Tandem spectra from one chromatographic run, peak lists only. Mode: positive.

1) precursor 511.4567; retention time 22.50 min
- picco 230.1922 int. 100
- picco 435.5169 int. 10
- picco 466.7114 int. 11
- picco 475.3517 int. 5
- picco 493.3528 int. 11

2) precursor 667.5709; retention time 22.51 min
- picco 277.2782 int. 60
- picco 296.2612 int. 71
- picco 354.3630 int. 62
- picco 364.0258 int. 64
- picco 402.0962 int. 57
- picco 517.4580 int. 77
- picco 570.6158 int. 56
- picco 591.5327 int. 74
- picco 609.4821 int. 87
- picco 650.4439 int. 100

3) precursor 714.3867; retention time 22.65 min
- picco 181.0260 int. 4
- picco 184.0733 int. 5
- picco 283.1095 int. 4
- picco 313.1201 int. 11
- picco 369.1825 int. 54
- picco 557.2067 int. 31
- picco 613.2692 int. 99
- picco 669.3318 int. 100

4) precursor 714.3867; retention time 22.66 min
- picco 288.1425 int. 14
- picco 318.0043 int. 13
- picco 524.3535 int. 79
- picco 658.3842 int. 28
- picco 669.3766 int. 100
- picco 670.2987 int. 44
- picco 671.6525 int. 29
- picco 678.5586 int. 24
- picco 696.3375 int. 40
- picco 697.5364 int. 34

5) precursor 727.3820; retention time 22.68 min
- picco 388.3606 int. 7
- picco 556.4797 int. 6
- picco 629.8995 int. 6
- picco 630.5787 int. 7
- picco 669.3553 int. 30
- picco 670.3682 int. 100
- picco 671.0664 int. 6
- picco 708.5782 int. 13
- picco 709.4784 int. 7
- picco 710.5186 int. 20

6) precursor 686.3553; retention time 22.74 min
- picco 449.4720 int. 26
- picco 514.5525 int. 24
- picco 543.5921 int. 26
- picco 545.5489 int. 100
- picco 606.5010 int. 44
- picco 607.5250 int. 43
- picco 625.4648 int. 27
- picco 667.5414 int. 37
- picco 668.4591 int. 51
- picco 669.4060 int. 57

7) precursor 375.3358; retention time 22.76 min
- picco 177.1960 int. 5
- picco 308.9446 int. 9
- picco 319.2214 int. 100
- picco 357.4313 int. 8
- picco 358.2829 int. 7
- picco 361.0306 int. 13

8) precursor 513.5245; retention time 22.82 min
- picco 256.1938 int. 56
- picco 257.2238 int. 100
- picco 258.2282 int. 54

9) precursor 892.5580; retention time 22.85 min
- picco 184.0731 int. 46
- picco 256.2631 int. 28
- picco 257.2659 int. 7
- picco 393.0854 int. 7
- picco 525.1793 int. 20
- picco 581.2420 int. 100
- picco 636.2936 int. 9
- picco 637.3024 int. 37
- picco 709.4656 int. 7

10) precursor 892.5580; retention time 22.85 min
- picco 637.3921 int. 66
- picco 748.6357 int. 12
- picco 751.6542 int. 33
- picco 769.5609 int. 45
- picco 794.4640 int. 11
- picco 805.4735 int. 45
- picco 833.5773 int. 100
- picco 849.5505 int. 34
- picco 874.4850 int. 90
- picco 875.3486 int. 12

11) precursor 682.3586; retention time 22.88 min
- picco 184.0730 int. 7
- picco 525.1794 int. 17
- picco 581.2414 int. 100
- picco 637.3035 int. 46

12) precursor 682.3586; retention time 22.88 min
- picco 398.2896 int. 10
- picco 537.3064 int. 11
- picco 541.4145 int. 67
- picco 584.3215 int. 17
- picco 591.4962 int. 10
- picco 637.4094 int. 42
- picco 638.4581 int. 43
- picco 639.1333 int. 16
- picco 664.4352 int. 100
- picco 666.9348 int. 11

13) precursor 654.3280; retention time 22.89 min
- picco 314.1839 int. 81
- picco 341.3009 int. 54
- picco 388.1023 int. 95
- picco 545.3674 int. 55
- picco 556.4780 int. 68
- picco 574.2207 int. 52
- picco 594.9875 int. 61
- picco 636.6326 int. 68
- picco 637.5167 int. 82
- picco 638.7827 int. 100

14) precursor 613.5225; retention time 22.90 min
- picco 170.1537 int. 100
- picco 181.0257 int. 15
- picco 198.1849 int. 51
- picco 283.1091 int. 11
- picco 313.1196 int. 45
- picco 339.3000 int. 52
- picco 367.3315 int. 95
- picco 369.1819 int. 53
- picco 501.1432 int. 6
- picco 557.2059 int. 48

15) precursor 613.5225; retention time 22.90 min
- picco 339.2498 int. 7
- picco 367.2589 int. 14
- picco 369.2098 int. 16
- picco 557.1930 int. 100
- picco 558.2090 int. 10

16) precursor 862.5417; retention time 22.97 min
- picco 184.0126 int. 14
- picco 478.3271 int. 15
- picco 677.5238 int. 26
- picco 718.5042 int. 16
- picco 721.5210 int. 13
- picco 726.5438 int. 40
- picco 732.4399 int. 16
- picco 765.6262 int. 30
- picco 775.4640 int. 38
- picco 844.4822 int. 100

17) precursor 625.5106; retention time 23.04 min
- picco 339.3065 int. 20
- picco 341.2536 int. 18
- picco 342.2956 int. 23
- picco 369.1862 int. 16
- picco 483.3552 int. 18
- picco 484.3660 int. 86
- picco 607.4231 int. 100
- picco 608.4063 int. 27
- picco 614.0200 int. 15
- picco 625.5147 int. 63

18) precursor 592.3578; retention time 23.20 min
- picco 326.1313 int. 9
- picco 341.3464 int. 38
- picco 439.4479 int. 100
- picco 441.9532 int. 11
- picco 451.5210 int. 21
- picco 465.4890 int. 10
- picco 494.4145 int. 20
- picco 548.4409 int. 8
- picco 573.5083 int. 70
- picco 574.5033 int. 47

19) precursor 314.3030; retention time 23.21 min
- picco 160.0158 int. 68
- picco 263.0394 int. 9
- picco 296.3095 int. 24
- picco 297.2764 int. 48
- picco 307.1494 int. 100

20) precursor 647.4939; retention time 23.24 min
- picco 184.0545 int. 52
- picco 320.1964 int. 16
- picco 425.4881 int. 24
- picco 506.4276 int. 29
- picco 507.3950 int. 100
- picco 548.3414 int. 17
- picco 549.4003 int. 22
- picco 550.3334 int. 35
- picco 597.2384 int. 19
- picco 610.6235 int. 16

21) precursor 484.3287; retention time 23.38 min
- picco 184.0728 int. 7
- picco 312.3173 int. 5
- picco 341.3049 int. 26
- picco 342.3086 int. 25
- picco 343.3112 int. 100

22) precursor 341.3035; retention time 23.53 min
- picco 109.1259 int. 11
- picco 111.0147 int. 8
- picco 123.1040 int. 11
- picco 137.1574 int. 5
- picco 247.2332 int. 5
- picco 265.3274 int. 6
- picco 267.2018 int. 20
- picco 285.1998 int. 28
- picco 323.2942 int. 12
- picco 341.3078 int. 100

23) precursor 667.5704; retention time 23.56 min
- picco 296.2424 int. 54
- picco 402.1228 int. 41
- picco 527.3048 int. 44
- picco 570.4798 int. 40
- picco 607.1329 int. 41
- picco 609.4997 int. 65
- picco 611.4814 int. 50
- picco 625.2236 int. 100
- picco 649.6241 int. 50
- picco 650.5206 int. 92

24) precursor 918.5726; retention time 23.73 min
- picco 184.0730 int. 20
- picco 341.3040 int. 5
- picco 393.0852 int. 8
- picco 525.1796 int. 25
- picco 581.2416 int. 100
- picco 637.3036 int. 26

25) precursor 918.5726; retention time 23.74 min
- picco 636.2803 int. 5
- picco 637.3354 int. 100
- picco 658.6084 int. 7
- picco 715.7816 int. 4
- picco 733.6283 int. 7
- picco 777.5315 int. 6
- picco 831.5551 int. 5
- picco 859.5123 int. 22
- picco 882.7145 int. 5
- picco 900.4799 int. 35

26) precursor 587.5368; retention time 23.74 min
- picco 148.0760 int. 14
- picco 149.0704 int. 14
- picco 204.0416 int. 100
- picco 205.0457 int. 34
- picco 247.2380 int. 11
- picco 320.0894 int. 57
- picco 321.0917 int. 41
- picco 341.3037 int. 22
- picco 342.3069 int. 37
- picco 396.3191 int. 14

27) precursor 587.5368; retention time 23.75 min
- picco 320.1208 int. 28
- picco 341.3560 int. 39
- picco 342.3206 int. 41
- picco 395.4138 int. 26
- picco 396.4160 int. 35
- picco 447.2861 int. 59
- picco 489.3741 int. 68
- picco 545.2714 int. 31
- picco 569.3818 int. 100
- picco 570.5388 int. 61

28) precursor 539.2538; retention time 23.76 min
- picco 131.0452 int. 5
- picco 159.0227 int. 28
- picco 175.0315 int. 15
- picco 231.0488 int. 29
- picco 253.0931 int. 16
- picco 483.2064 int. 100

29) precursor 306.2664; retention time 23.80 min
- picco 98.9353 int. 1
- picco 131.0220 int. 1
- picco 138.1275 int. 1
- picco 144.9381 int. 1
- picco 194.0357 int. 1
- picco 282.2769 int. 1
- picco 306.2675 int. 100

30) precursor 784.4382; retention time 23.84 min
- picco 184.0733 int. 100
- picco 289.1101 int. 5
- picco 601.3762 int. 13
- picco 725.3696 int. 48
- picco 784.4405 int. 11

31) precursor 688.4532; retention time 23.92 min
- picco 183.9490 int. 100
- picco 184.9720 int. 24
- picco 547.3132 int. 12
- picco 548.4395 int. 13
- picco 612.4498 int. 7
- picco 657.5820 int. 8
- picco 670.5476 int. 7
- picco 671.3419 int. 11
- picco 672.3273 int. 18
- picco 688.4446 int. 15

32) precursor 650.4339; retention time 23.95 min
- picco 184.1079 int. 79
- picco 259.8739 int. 21
- picco 383.2632 int. 34
- picco 471.3758 int. 25
- picco 524.4298 int. 100
- picco 527.9612 int. 35
- picco 560.4727 int. 23
- picco 632.8135 int. 31
- picco 633.4765 int. 42
- picco 642.2468 int. 23

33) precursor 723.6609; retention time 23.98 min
- picco 184.0730 int. 100
- picco 185.0751 int. 8
- picco 282.2747 int. 8
- picco 287.9539 int. 5
- picco 301.2534 int. 12
- picco 362.1117 int. 5
- picco 385.7881 int. 5
- picco 386.3449 int. 6
- picco 582.4212 int. 7
- picco 625.4320 int. 7

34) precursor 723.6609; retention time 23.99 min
- picco 183.9567 int. 11
- picco 341.4208 int. 16
- picco 582.4272 int. 44
- picco 583.1531 int. 100
- picco 626.6490 int. 23
- picco 668.5763 int. 21
- picco 680.3822 int. 17
- picco 688.6163 int. 13
- picco 706.3594 int. 59
- picco 707.3397 int. 15

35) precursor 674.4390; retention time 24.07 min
- picco 183.9390 int. 100
- picco 185.0394 int. 45
- picco 333.8443 int. 9
- picco 342.3919 int. 17
- picco 421.3562 int. 9
- picco 507.5319 int. 12
- picco 533.3835 int. 22
- picco 563.7314 int. 10
- picco 656.5640 int. 10
- picco 657.4003 int. 22

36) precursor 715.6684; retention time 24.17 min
- picco 184.0730 int. 100
- picco 185.0770 int. 13
- picco 191.1432 int. 7
- picco 334.0547 int. 10
- picco 341.3043 int. 9
- picco 525.3548 int. 16
- picco 575.3933 int. 15
- picco 623.3302 int. 19
- picco 666.3774 int. 8
- picco 673.3658 int. 8

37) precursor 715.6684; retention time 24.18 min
- picco 275.1717 int. 14
- picco 531.4077 int. 20
- picco 574.3040 int. 16
- picco 618.5242 int. 13
- picco 656.4844 int. 17
- picco 659.2476 int. 13
- picco 666.3145 int. 100
- picco 673.5365 int. 17
- picco 697.6538 int. 28
- picco 698.5679 int. 50

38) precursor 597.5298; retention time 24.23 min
- picco 234.0954 int. 6
- picco 341.1671 int. 20
- picco 369.1324 int. 7
- picco 413.3594 int. 7
- picco 455.0988 int. 100
- picco 513.0817 int. 5
- picco 525.5225 int. 10
- picco 555.4591 int. 5
- picco 579.4216 int. 9
- picco 580.5837 int. 7

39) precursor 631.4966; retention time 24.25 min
- picco 194.1147 int. 10
- picco 206.1149 int. 29
- picco 208.1305 int. 10
- picco 220.1305 int. 31
- picco 250.1412 int. 60
- picco 267.1596 int. 4
- picco 318.2401 int. 21
- picco 320.2552 int. 6
- picco 334.2350 int. 20
- picco 631.5011 int. 100

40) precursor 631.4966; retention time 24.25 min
- picco 184.0558 int. 8
- picco 249.1480 int. 6
- picco 265.2819 int. 10
- picco 448.2638 int. 6
- picco 490.3528 int. 9
- picco 491.3609 int. 100
- picco 534.4745 int. 18
- picco 589.4512 int. 17
- picco 613.4847 int. 7
- picco 614.5120 int. 31

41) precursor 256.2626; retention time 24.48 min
- picco 71.0343 int. 7
- picco 102.0424 int. 16
- picco 123.1057 int. 6
- picco 130.1466 int. 6
- picco 163.2106 int. 6
- picco 170.1944 int. 10
- picco 172.2045 int. 14
- picco 179.1631 int. 18
- picco 219.1332 int. 8
- picco 256.2653 int. 100

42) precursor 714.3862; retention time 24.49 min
- picco 573.4712 int. 7
- picco 613.3009 int. 6
- picco 639.8683 int. 9
- picco 656.3022 int. 7
- picco 664.9198 int. 7
- picco 669.3785 int. 100
- picco 670.3615 int. 12
- picco 696.5782 int. 16
- picco 697.5234 int. 10
- picco 698.6533 int. 9

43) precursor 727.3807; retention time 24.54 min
- picco 183.9702 int. 100
- picco 425.2185 int. 23
- picco 539.5099 int. 19
- picco 602.5862 int. 21
- picco 603.3228 int. 30
- picco 604.4103 int. 24
- picco 628.3939 int. 22
- picco 629.5303 int. 35
- picco 709.7041 int. 23
- picco 710.5288 int. 59

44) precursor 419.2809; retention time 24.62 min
- picco 228.9019 int. 63
- picco 265.2582 int. 33
- picco 281.0851 int. 11
- picco 286.9116 int. 27
- picco 327.0975 int. 67
- picco 355.2601 int. 46
- picco 401.2384 int. 100
- picco 402.4217 int. 35

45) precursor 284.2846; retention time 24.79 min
- picco 247.2170 int. 5
- picco 248.2307 int. 7
- picco 249.1987 int. 44
- picco 266.1861 int. 14
- picco 267.2371 int. 100

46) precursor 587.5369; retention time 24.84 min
- picco 306.3259 int. 22
- picco 334.1326 int. 14
- picco 341.3029 int. 24
- picco 392.3857 int. 100
- picco 447.3573 int. 59
- picco 489.3901 int. 98
- picco 531.2501 int. 96
- picco 545.2510 int. 41
- picco 569.5476 int. 62
- picco 570.4539 int. 50

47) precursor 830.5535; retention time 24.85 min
- picco 183.9926 int. 38
- picco 478.5410 int. 17
- picco 496.3738 int. 80
- picco 645.5259 int. 23
- picco 672.3385 int. 15
- picco 689.5421 int. 30
- picco 732.6155 int. 26
- picco 743.4635 int. 10
- picco 794.7340 int. 21
- picco 812.4990 int. 100

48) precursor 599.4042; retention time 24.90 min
- picco 219.1740 int. 91
- picco 220.1772 int. 100
- picco 221.1804 int. 43

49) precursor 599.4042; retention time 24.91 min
- picco 198.2108 int. 37
- picco 343.2629 int. 43
- picco 368.1451 int. 35
- picco 414.1109 int. 38
- picco 443.3907 int. 48
- picco 498.5528 int. 47
- picco 543.0959 int. 100
- picco 544.2283 int. 41
- picco 581.4402 int. 90
- picco 583.2621 int. 32

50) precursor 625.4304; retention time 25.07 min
- picco 257.2542 int. 6
- picco 267.2525 int. 10
- picco 313.8962 int. 6
- picco 339.2634 int. 8
- picco 367.3219 int. 16
- picco 384.2986 int. 8
- picco 407.3534 int. 14
- picco 583.3396 int. 6
- picco 607.4626 int. 30
- picco 625.4275 int. 100

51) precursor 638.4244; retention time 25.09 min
- picco 372.2195 int. 5
- picco 581.2202 int. 10
- picco 582.2606 int. 100
- picco 583.1645 int. 4

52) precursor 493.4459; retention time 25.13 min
- picco 184.0042 int. 7
- picco 236.9970 int. 11
- picco 253.0994 int. 9
- picco 341.2884 int. 15
- picco 403.4637 int. 9
- picco 421.3977 int. 100
- picco 435.6534 int. 11
- picco 439.3573 int. 11
- picco 444.4588 int. 10
- picco 476.4117 int. 23

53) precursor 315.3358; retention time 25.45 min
- picco 99.1173 int. 45
- picco 106.0352 int. 50
- picco 138.8457 int. 58
- picco 139.1116 int. 66
- picco 187.1109 int. 78
- picco 205.1618 int. 52
- picco 253.8830 int. 50
- picco 297.2264 int. 58
- picco 297.2569 int. 73
- picco 297.3317 int. 100

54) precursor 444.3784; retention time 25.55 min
- picco 176.9984 int. 22
- picco 233.0939 int. 13
- picco 290.2322 int. 13
- picco 365.3539 int. 15
- picco 381.3960 int. 42
- picco 384.4612 int. 24
- picco 399.3283 int. 53
- picco 416.3940 int. 21
- picco 426.2854 int. 62
- picco 427.2380 int. 100

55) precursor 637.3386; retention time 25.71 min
- picco 165.0311 int. 20
- picco 241.0625 int. 9
- picco 297.1251 int. 15
- picco 353.1877 int. 100
- picco 525.2208 int. 27
- picco 581.1935 int. 4
- picco 581.2820 int. 84
- picco 582.2867 int. 5
- picco 637.3426 int. 69

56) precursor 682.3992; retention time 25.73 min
- picco 165.0312 int. 24
- picco 241.0625 int. 10
- picco 297.1252 int. 18
- picco 353.1877 int. 100
- picco 525.2180 int. 28
- picco 581.2798 int. 78
- picco 637.3424 int. 56

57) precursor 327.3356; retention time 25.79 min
- picco 175.0599 int. 8
- picco 211.1476 int. 10
- picco 250.9447 int. 100
- picco 267.2383 int. 16
- picco 271.2896 int. 9
- picco 281.2715 int. 47
- picco 295.1623 int. 14
- picco 309.2100 int. 76
- picco 310.2553 int. 13
- picco 327.3331 int. 82

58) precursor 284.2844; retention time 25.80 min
- picco 247.2884 int. 6
- picco 248.2019 int. 33
- picco 249.1925 int. 48
- picco 266.2176 int. 55
- picco 267.1919 int. 100

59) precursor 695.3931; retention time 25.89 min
- picco 637.3240 int. 100
- picco 638.3653 int. 7

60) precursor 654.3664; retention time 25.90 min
- picco 300.3707 int. 47
- picco 316.2983 int. 35
- picco 317.2710 int. 95
- picco 318.2477 int. 84
- picco 341.2952 int. 100
- picco 429.9667 int. 41
- picco 597.3801 int. 36
- picco 599.3083 int. 53
- picco 612.4518 int. 73
- picco 654.3759 int. 65

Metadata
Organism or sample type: Mus musculus
Mass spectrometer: LTQ Orbitrap Velos
Time: 6 days
Extract: MPLEx chloroform/methanol, lipid phase
Treatment: West Nile virus E218A mutant
Strain: C57BL/6J
Material: brain cortex
Method: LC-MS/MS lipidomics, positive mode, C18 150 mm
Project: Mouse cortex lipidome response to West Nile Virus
